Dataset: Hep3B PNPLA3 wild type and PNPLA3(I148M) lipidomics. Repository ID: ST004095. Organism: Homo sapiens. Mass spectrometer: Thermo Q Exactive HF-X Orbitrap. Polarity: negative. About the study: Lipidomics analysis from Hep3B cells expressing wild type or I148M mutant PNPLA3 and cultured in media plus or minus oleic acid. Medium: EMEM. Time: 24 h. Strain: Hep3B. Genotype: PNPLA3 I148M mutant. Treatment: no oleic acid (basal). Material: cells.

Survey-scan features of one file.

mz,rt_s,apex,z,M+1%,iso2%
945.7283,1040,6.4e4,-,-,-
727.6471,1040,6.3e4,-,-,-
1261.5971,1040,5.7e4,-,-,-
1041.6591,1040,5.4e4,1,91,-
1109.6455,1040,5.2e4,-,-,-
964.7020,1040,4.6e4,-,-,-
214.9226,1040,4.0e4,-,-,-
1059.8897,1041,1.6e5,1,98,26
1064.6578,1041,1.6e5,-,-,-
1029.8686,1041,1.6e5,1,25,-
556.5012,1041,8.3e4,-,-,-
897.6796,1041,7.4e4,-,-,-
1125.6231,1041,7.0e4,1,74,-
313.2384,1041,5.0e4,-,-,-
860.1724,1041,4.7e4,-,-,-
1079.6290,1041,4.0e4,-,-,-
326.1876,1041,3.8e4,-,-,-
277.1445,1041,3.7e4,-,-,-
829.5919,1041,3.6e4,-,-,-
525.4706,1041,3.4e4,-,-,-
991.9020,1042,2.2e5,1,56,-
473.2826,1042,9.1e4,1,39,-
917.6503,1042,7.3e4,-,-,-
481.3324,1042,7.3e4,-,-,-
922.6906,1042,3.5e4,-,-,-
780.6346,1043,2.0e5,1,42,-
712.6463,1043,1.7e5,1,41,-
1162.8174,1043,1.1e5,1,77,-
811.5814,1043,8.3e4,1,59,-
944.6601,1043,7.1e4,-,-,-
1193.6100,1043,5.1e4,-,-,-
597.5462,1043,4.3e4,-,-,-
1008.8974,1043,4.3e4,-,-,-
1676.3875,1043,4.3e4,-,-,-
1742.3691,1043,4.2e4,-,-,-
297.1621,1043,4.0e4,-,-,-
569.5147,1043,3.8e4,-,-,-
1013.7154,1043,3.6e4,-,-,-
1200.6311,1043,3.6e4,-,-,-
214.9284,1043,3.5e4,-,-,-
1276.8120,1044,3.0e5,1,72,35
896.6766,1044,1.4e5,-,-,-
1344.7981,1044,9.1e4,1,85,-
985.6367,1044,6.1e4,-,-,-
1198.7964,1044,5.9e4,-,-,-
675.4957,1044,4.3e4,-,-,-
962.6090,1044,3.6e4,-,-,-
302.8302,1044,3.6e4,-,-,-
664.6250,1044,2.8e5,1,47,-
732.6133,1044,1.7e5,1,54,-
801.6769,1044,9.0e4,-,-,-
876.6839,1044,6.0e4,1,75,-
214.4982,1044,5.7e4,-,-,-
946.7315,1044,4.3e4,-,-,-
796.5960,1044,4.1e4,-,-,-
714.5406,1044,3.6e4,-,-,-
670.5917,1045,2.1e5,1,50,36
697.6103,1045,1.6e5,1,43,25
634.6144,1045,1.4e5,1,35,-
510.4972,1045,1.1e5,-,-,-
794.5963,1046,6.3e4,-,-,-
668.6205,1047,1.3e5,1,38,-
778.6170,1047,1.2e5,1,45,-
710.6272,1047,1.1e5,1,52,-
736.6099,1047,6.9e4,-,-,-
862.6542,1047,6.3e4,1,65,-
795.5901,1047,5.4e4,-,-,-
1267.6154,1048,3.8e4,-,-,-
860.1599,1048,3.8e4,-,-,-
895.6232,1048,3.5e4,-,-,-
1378.1087,1049,1.7e5,1,92,47
902.7317,1049,4.4e4,-,-,-
1327.1115,1049,4.3e4,1,86,-
850.6689,1049,3.8e4,1,57,-
1290.1515,1050,5.8e4,1,90,-
1300.0927,1050,3.9e4,1,118,-
524.5131,1051,8.0e4,-,-,-
938.6881,1051,1.1e5,1,57,29
764.6044,1051,6.6e4,-,-,-
662.6095,1051,6.4e4,1,35,-
678.6408,1055,3.0e5,1,57,12
1046.7725,1056,7.1e4,1,72,-
774.6227,1057,1.3e5,1,47,-
706.6357,1058,1.7e5,1,47,16
720.5907,1058,4.9e4,-,-,-
852.6490,1059,2.9e5,1,52,17
763.6022,1059,9.6e4,-,-,-
814.6354,1060,2.2e5,1,50,16
784.6229,1060,1.4e5,1,49,-
674.6449,1060,9.9e4,1,49,-
867.6685,1060,6.1e4,-,-,-
248.9450,1060,4.5e4,-,-,-
748.6160,1060,4.0e4,-,-,-
486.0030,1060,3.9e4,-,-,-
854.7093,1060,3.8e4,-,-,-
710.6223,1061,2.7e5,1,53,44
737.6417,1061,2.2e5,1,39,-
900.7161,1061,2.2e5,1,56,-
834.6290,1061,1.6e5,1,67,29
1085.7798,1061,1.3e5,1,73,32
1210.8394,1061,6.5e4,1,93,-
968.7019,1061,5.7e4,-,-,-
861.5953,1061,5.3e4,-,-,-
899.7228,1061,3.4e4,-,-,-
720.6138,1063,2.6e5,1,49,15
1059.7644,1063,4.1e4,1,79,-
866.6651,1064,1.0e5,-,-,-
642.5963,1064,4.1e4,-,-,-
682.6364,1066,1.4e5,1,41,-
750.6240,1066,1.3e5,1,48,-
985.7482,1066,8.0e4,1,71,-
1011.7640,1068,2.0e5,1,70,24
1037.7794,1069,1.3e5,1,72,29
786.6378,1069,4.3e4,-,-,-
621.6194,1069,4.2e4,-,-,-
1222.8412,1069,4.1e4,1,58,-
720.5890,1070,3.9e4,-,-,-
878.6634,1072,6.9e4,-,-,-
941.6956,1072,6.5e4,-,-,-
400.9092,1072,3.7e4,-,-,-
214.4930,1073,1.1e5,-,-,-
792.6187,1073,8.7e4,-,-,-
514.8931,1073,7.8e4,-,-,-
582.8806,1073,6.6e4,-,-,-
242.9945,1073,5.6e4,-,-,-
624.8685,1073,4.9e4,-,-,-
656.8855,1073,4.7e4,-,-,-
780.6726,1074,1.4e5,1,49,-
204.9399,1074,1.4e5,-,-,-
668.6127,1074,1.1e5,1,40,-
1334.2441,1074,9.9e4,-,-,-
694.3019,1074,8.5e4,-,-,-
806.6193,1074,7.9e4,-,-,-
1344.2702,1074,6.9e4,-,-,-
206.9421,1074,5.7e4,-,-,-
700.0023,1074,5.2e4,-,-,-
689.3310,1074,5.1e4,-,-,-
650.8681,1074,4.6e4,-,-,-
248.8891,1074,4.3e4,-,-,-
730.5574,1074,4.1e4,-,-,-
436.9495,1074,3.5e4,-,-,-
372.9018,1074,3.5e4,-,-,-
216.8793,1074,1.2e5,-,-,-
854.6640,1074,1.1e5,1,50,-
202.9392,1074,8.5e4,-,-,-
694.9868,1074,5.2e4,-,-,-
942.6977,1074,3.6e4,-,-,-
816.5706,1074,3.5e4,-,-,-
720.6518,1075,1.5e5,-,-,-
838.7118,1075,1.5e5,1,39,-
234.9292,1075,9.6e4,-,-,-
876.6900,1075,7.0e4,-,-,-
260.9163,1075,4.3e4,-,-,-
468.8965,1075,3.4e4,-,-,-
788.6404,1076,8.5e4,-,-,-
1020.6944,1076,6.4e4,-,-,-
1393.9162,1076,6.2e4,-,-,-
682.6373,1078,4.8e4,-,-,-
1141.8433,1078,3.5e4,-,-,-
782.6118,1081,3.4e4,-,-,-
896.6364,1084,1.9e5,1,52,18
825.6330,1084,3.7e4,1,57,-
762.6007,1084,2.1e5,1,58,-
720.6519,1084,1.2e5,1,54,-
719.5865,1084,9.8e4,-,-,-
964.6244,1084,6.6e4,1,74,-
1032.6121,1084,4.8e4,1,52,-
788.6391,1085,1.2e5,1,50,-
843.5929,1086,1.8e5,-,-,-
734.6680,1086,5.7e4,1,66,-
1039.9036,1086,5.4e4,1,73,-
802.6547,1086,5.0e4,-,-,-
1107.8898,1086,4.1e4,-,-,-
795.5888,1086,3.6e4,-,-,-
708.6522,1087,1.0e5,-,-,-
1343.9011,1089,7.7e4,1,77,42
348.9542,1089,5.7e4,-,-,-
666.6416,1090,9.6e4,1,44,-
734.6298,1090,5.7e4,-,-,-
696.6517,1091,1.9e5,1,59,12
764.6400,1091,1.5e5,1,47,-
878.6650,1091,4.9e4,1,57,-
1391.8986,1092,5.4e4,1,81,-
249.0304,1094,4.1e4,-,-,-
1419.9305,1095,1.2e5,1,81,-
675.4957,1095,3.7e4,-,-,-
822.6298,1096,4.5e4,-,-,-
806.6492,1096,3.9e4,-,-,-
698.6234,1097,7.1e4,1,56,-
823.6274,1098,4.6e4,-,-,-
1485.9006,1098,3.8e4,1,92,-
1496.9649,1098,3.6e4,-,-,-
697.4632,1099,4.9e4,2,110,-
898.7359,1099,4.6e4,-,-,-
1417.9143,1100,1.2e5,1,85,-
1467.9302,1100,4.0e4,1,102,-
1445.9466,1100,2.3e5,1,93,-
692.6570,1100,5.0e4,1,71,-
203.9406,1101,5.0e4,-,-,-
696.6519,1102,2.0e5,1,38,-
764.6403,1102,1.3e5,1,36,-
538.5288,1104,9.4e4,-,-,-
956.7136,1104,7.1e4,1,34,-
1023.6977,1104,4.1e4,-,-,-
1471.9626,1105,2.2e5,1,80,-
1443.9309,1105,1.9e5,1,80,-
706.6725,1105,1.5e5,1,56,-
1511.9189,1105,5.9e4,1,100,46
889.7294,1106,1.5e5,1,25,-
1013.7803,1106,9.2e4,1,54,-
774.6603,1106,5.8e4,-,-,-
1579.9061,1106,3.6e4,1,127,-
955.7103,1107,1.0e5,-,-,-
710.4715,1107,7.6e4,2,76,-
1039.7960,1108,1.1e5,1,88,34
248.9726,1110,2.5e5,-,-,-
1383.9332,1110,9.7e4,1,77,37
842.6657,1110,5.9e4,1,35,-
748.6821,1110,4.6e4,-,-,-
248.8859,1110,4.1e4,-,-,-
537.5253,1111,2.5e5,-,-,-
249.0318,1111,4.8e4,-,-,-
1537.9321,1111,4.7e4,1,100,-
1451.9777,1111,4.0e4,-,-,-
1469.9458,1112,1.3e5,1,103,-
723.4789,1112,6.2e4,2,104,-
577.5567,1112,4.6e4,-,-,-
721.5872,1113,3.9e4,-,-,-
1409.9498,1115,1.8e5,1,86,42
795.6359,1115,5.6e4,-,-,-
670.6283,1115,5.4e4,1,47,-
1459.9634,1117,4.0e4,1,70,-
706.6728,1117,3.6e4,-,-,-
1431.9299,1117,3.5e4,-,-,-
916.7026,1118,1.1e5,1,65,18
1345.9178,1118,7.8e4,1,72,36
891.6897,1119,5.0e4,-,-,-
214.4908,1120,6.1e4,-,-,-
659.4544,1120,4.4e4,-,-,-
874.6940,1120,3.7e4,-,-,-
823.6240,1120,3.5e4,-,-,-
739.6576,1121,2.2e5,1,52,16
1435.9676,1121,1.7e5,1,93,39
836.6440,1121,1.5e5,1,76,-
676.6610,1121,1.5e5,1,37,-
1497.9789,1121,1.1e5,1,92,-
1393.9147,1121,6.1e4,1,75,-
764.6075,1121,4.5e4,-,-,-
309.1712,1121,3.5e4,-,-,-
629.4431,1121,5.7e4,-,-,-
1011.8132,1121,4.3e4,-,-,-
249.0344,1121,4.1e4,-,-,-
848.6756,1122,5.2e4,-,-,-
1419.9306,1123,2.3e5,1,78,-
890.6869,1123,8.6e4,-,-,-
698.4718,1123,7.6e4,2,78,-
1487.9191,1123,7.2e4,1,84,-
716.6166,1123,4.5e4,-,-,-
1555.9047,1124,4.8e4,1,85,57
706.6729,1124,4.7e4,-,-,-
595.5678,1125,4.5e4,-,-,-
290.8656,1125,3.5e4,-,-,-
713.6204,1127,8.7e4,-,-,-
812.5859,1127,4.3e4,-,-,-
737.5809,1128,9.9e4,-,-,-
861.5931,1128,8.0e4,-,-,-
715.6131,1128,8.0e4,-,-,-
1495.9624,1128,7.3e4,1,103,-
582.5309,1128,5.4e4,-,-,-
1583.9269,1128,5.2e4,-,-,-
1649.9092,1128,4.0e4,1,91,52
1017.8371,1128,3.8e4,-,-,-
1461.9826,1128,3.5e4,-,-,-
816.6080,1128,3.4e4,-,-,-
1513.9334,1128,1.4e5,1,95,35
711.4795,1128,1.4e5,2,62,-
236.1052,1128,5.9e4,-,-,-
294.1794,1128,5.3e4,-,-,-
736.9893,1129,3.9e4,-,-,-
214.4942,1130,6.9e4,-,-,-
857.6807,1130,6.5e4,-,-,-
856.6809,1131,7.3e4,-,-,-
1581.9200,1131,6.8e4,1,94,-
473.2824,1132,1.2e5,-,-,-
1385.9491,1132,8.5e4,1,80,58
735.5819,1133,2.1e5,-,-,-
551.5411,1133,2.0e5,1,45,12
1539.9491,1134,1.1e5,1,83,54
1608.9396,1134,5.6e4,1,68,-
724.4876,1135,1.0e5,2,90,-
839.6185,1135,9.8e4,1,68,41
743.6330,1135,4.2e4,-,-,-
1675.9229,1135,3.5e4,-,-,-
230.9314,1136,8.2e4,-,-,-
724.6843,1136,7.2e4,1,51,-
1607.9369,1136,7.0e4,-,-,-
694.6731,1136,5.4e4,-,-,-
720.5902,1136,5.1e4,-,-,-
248.8860,1136,4.4e4,-,-,-
269.1313,1136,3.6e4,-,-,-
1044.8574,1136,3.5e4,1,58,-
1411.9644,1137,2.7e5,1,87,40
227.0922,1137,5.3e4,-,-,-
1462.9831,1137,3.7e4,-,-,-
1433.9450,1137,3.6e4,-,-,-
967.8450,1138,3.7e4,1,81,-
1434.9490,1140,3.4e4,-,-,-
1498.9799,1141,6.8e4,1,92,77
736.6837,1142,9.8e4,1,62,-
804.6706,1142,3.6e4,-,-,-
1565.9616,1142,3.5e4,-,-,-
210.9159,1144,3.6e4,-,-,-
520.9101,1144,2.5e5,1,10,-
1347.9326,1144,8.3e4,1,66,-
1459.9619,1144,6.2e4,1,90,-
741.5693,1144,5.3e4,-,-,-
248.9725,1146,2.8e5,-,-,-
846.7561,1146,5.8e4,1,71,-
820.7410,1146,5.6e4,1,64,-
1373.9482,1147,2.1e5,1,87,36
1421.9464,1147,1.5e5,1,93,-
822.7552,1147,6.8e4,-,-,-
248.9450,1147,5.6e4,-,-,-
1396.9336,1147,4.7e4,-,-,-
300.9198,1148,4.4e4,-,-,-
699.9808,1148,3.9e4,-,-,-
848.7699,1149,6.2e4,-,-,-
1509.9303,1149,3.6e4,1,89,-
1515.9483,1150,1.2e5,1,82,50
1463.9993,1150,6.3e4,1,81,-
1651.9228,1150,4.6e4,1,68,-
713.4911,1150,4.2e4,-,-,-
1583.9381,1151,6.9e4,1,86,50
567.5626,1151,3.4e4,-,-,-
580.5758,1152,8.3e4,-,-,-
1489.9360,1152,4.5e4,-,-,-
297.1622,1152,4.3e4,-,-,-
699.4807,1152,3.4e4,-,-,-
299.9190,1152,2.8e5,-,-,-
712.4873,1152,1.1e5,2,82,-
474.2861,1152,3.7e4,-,-,-
481.3325,1154,1.1e5,-,-,-
565.5566,1155,2.4e5,-,-,-
725.4950,1155,1.4e5,2,90,-
1007.8978,1155,4.3e4,-,-,-
823.6245,1155,3.4e4,-,-,-
1541.9653,1156,1.5e5,1,74,39
1609.9520,1156,9.5e4,1,70,45
1535.9465,1156,5.4e4,1,81,39
1678.9443,1156,3.8e4,-,-,-
708.6880,1157,2.2e5,1,53,-
862.6843,1157,5.3e4,1,75,-
223.0282,1157,4.8e4,-,-,-
757.6467,1157,4.3e4,-,-,-
1603.9350,1157,3.4e4,1,96,-
579.5724,1158,1.6e5,-,-,-
1294.1271,1158,6.3e4,1,106,-
623.5990,1158,4.8e4,-,-,-
776.6755,1158,4.0e4,-,-,-
1490.9419,1158,4.0e4,-,-,-
726.9992,1159,3.4e4,-,-,-
1388.9666,1159,4.9e4,-,-,-
482.3359,1159,4.2e4,-,-,-
566.5600,1162,1.1e5,-,-,-
750.6989,1162,4.9e4,-,-,-
738.5831,1162,4.8e4,-,-,-
1435.9617,1162,4.2e4,1,63,-
1502.0052,1162,3.6e4,-,-,-
1439.9959,1163,2.8e5,1,89,44
1478.0106,1163,2.3e5,1,89,41
1413.9799,1163,1.7e5,1,83,46
1387.9626,1163,6.3e4,-,-,-
214.4938,1163,5.6e4,-,-,-
462.3227,1163,5.3e4,-,-,-
1462.9799,1163,4.5e4,-,-,-
248.9692,1163,4.2e4,-,-,-
848.7714,1165,7.2e4,1,45,-
248.9843,1165,3.8e4,-,-,-
248.9406,1165,3.7e4,-,-,-
242.9945,1165,3.6e4,-,-,-
407.1688,1166,8.0e4,-,-,-
214.4897,1166,6.6e4,-,-,-
521.9135,1166,5.6e4,-,-,-
1461.9763,1166,5.1e4,-,-,-
822.7570,1166,4.5e4,1,53,-
226.9110,1166,3.9e4,-,-,-
1013.8270,1167,4.1e4,-,-,-
1349.9479,1169,7.6e4,1,80,45
1466.0153,1170,8.5e4,1,82,36
1592.3763,1170,5.9e4,1,110,-
1375.9641,1171,2.2e5,1,87,38
736.5853,1171,1.1e5,-,-,-
995.8766,1172,1.8e5,1,67,34
1063.8644,1172,5.3e4,1,75,-
713.9968,1172,4.4e4,-,-,-
688.9574,1174,3.4e4,-,-,-
1543.9797,1175,5.4e4,1,86,-
587.4717,1175,4.0e4,-,-,-
1476.9967,1176,1.4e5,-,-,-
727.6003,1176,4.7e4,-,-,-
